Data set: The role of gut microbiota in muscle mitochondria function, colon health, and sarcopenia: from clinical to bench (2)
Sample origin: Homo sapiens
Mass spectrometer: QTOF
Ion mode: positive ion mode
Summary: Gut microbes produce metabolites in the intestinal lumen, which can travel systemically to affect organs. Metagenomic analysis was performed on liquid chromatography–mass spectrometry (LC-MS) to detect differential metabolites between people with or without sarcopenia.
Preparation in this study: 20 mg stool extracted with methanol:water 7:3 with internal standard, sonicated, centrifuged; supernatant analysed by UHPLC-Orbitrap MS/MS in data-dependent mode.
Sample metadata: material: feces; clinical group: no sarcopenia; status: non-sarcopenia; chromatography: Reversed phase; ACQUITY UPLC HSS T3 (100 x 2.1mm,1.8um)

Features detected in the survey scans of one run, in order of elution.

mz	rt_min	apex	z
82.0	0.89	6.6e2	-
243.1	0.89	6.1e2	-
413.0	0.89	5.0e2	-
303.0	0.89	5.0e2	-
74.5	0.89	3.9e2	-
121.5	0.90	1.8e3	-
200.2	0.90	1.5e3	-
259.0	0.90	1.3e3	-
83.1	0.90	1.0e3	-
275.2	0.90	8.7e2	-
131.2	0.90	7.4e2	-
275.0	0.90	5.3e2	-
277.0	0.90	4.2e2	-
223.1	0.91	1.3e3	-
129.5	0.91	1.0e3	-
117.0	0.91	9.8e2	-
90.5	0.91	6.6e2	-
75.0	0.91	6.0e2	-
303.2	0.91	5.5e2	-
273.0	0.91	3.1e2	-
202.2	0.93	1.0e3	-
195.0	0.93	7.8e2	-
178.0	0.93	7.3e2	-
352.0	0.93	4.1e2	-
317.1	0.93	3.3e2	-
74.1	0.93	1.5e3	-
152.1	0.93	1.2e3	-
243.1	0.93	1.1e3	-
169.1	0.93	1.1e3	-
226.1	0.93	5.0e2	-
206.2	0.93	2.8e2	-
218.1	0.93	2.8e2	-
85.1	0.94	1.0e3	-
219.1	0.94	9.5e2	-
123.1	0.94	8.5e2	-
189.1	0.94	5.3e2	-
94.1	0.94	5.1e2	-
287.2	0.94	4.9e2	-
98.5	0.94	4.6e2	-
67.1	0.94	3.5e2	-
101.1	0.95	6.2e2	-
288.1	0.95	4.9e2	-
148.1	0.95	4.6e2	-
289.1	0.95	3.5e2	-
183.1	0.96	1.4e3	-
257.1	0.96	1.2e3	-
98.1	0.96	1.2e3	-
113.1	0.96	7.3e2	-
176.1	0.96	6.9e2	-
293.0	0.96	6.9e2	-
124.0	0.96	5.0e2	-
176.1	0.96	4.5e2	-
63.0	0.96	3.1e2	-
227.1	0.97	1.7e3	-
170.1	0.97	1.4e3	-
174.1	0.97	1.3e3	-
378.2	0.97	1.3e3	1
200.1	0.97	1.2e3	-
258.0	0.97	1.1e3	1
61.0	0.97	1.1e3	-
123.1	0.97	8.3e2	-
229.1	0.97	6.8e2	-
218.1	0.97	6.3e2	-
201.1	0.97	6.1e2	-
272.1	0.97	5.5e2	-
269.1	0.97	5.3e2	-
138.0	0.97	5.2e2	-
255.1	0.97	4.7e2	-
242.1	0.97	3.9e2	-
116.1	0.97	3.8e2	-
137.5	0.97	3.5e2	-
306.2	0.97	3.2e2	-
130.1	0.98	1.7e3	-
130.1	0.98	1.3e3	-
198.1	0.98	1.2e3	-
106.0	0.98	1.0e3	-
360.2	0.98	8.5e2	-
171.1	0.98	7.9e2	-
142.1	0.98	5.5e2	-
216.1	0.98	3.9e2	-
78.0	0.98	3.1e2	-
150.0	0.98	2.8e2	-
135.1	0.98	1.3e3	-
110.1	0.98	1.0e3	-
145.0	0.98	1.0e3	-
99.0	0.98	8.1e2	-
159.1	0.98	7.7e2	-
136.1	0.98	5.2e2	-
250.0	0.98	3.5e2	-
182.2	0.98	3.4e2	-
138.1	0.98	3.1e2	-
153.1	0.99	1.1e3	-
66.0	0.99	8.5e2	-
51.5	0.99	6.4e2	-
158.1	0.99	5.7e2	-
151.0	0.99	5.0e2	-
141.1	0.99	4.1e2	-
247.1	0.99	3.2e2	-
210.0	1.00	7.1e2	-
83.0	1.00	6.3e2	-
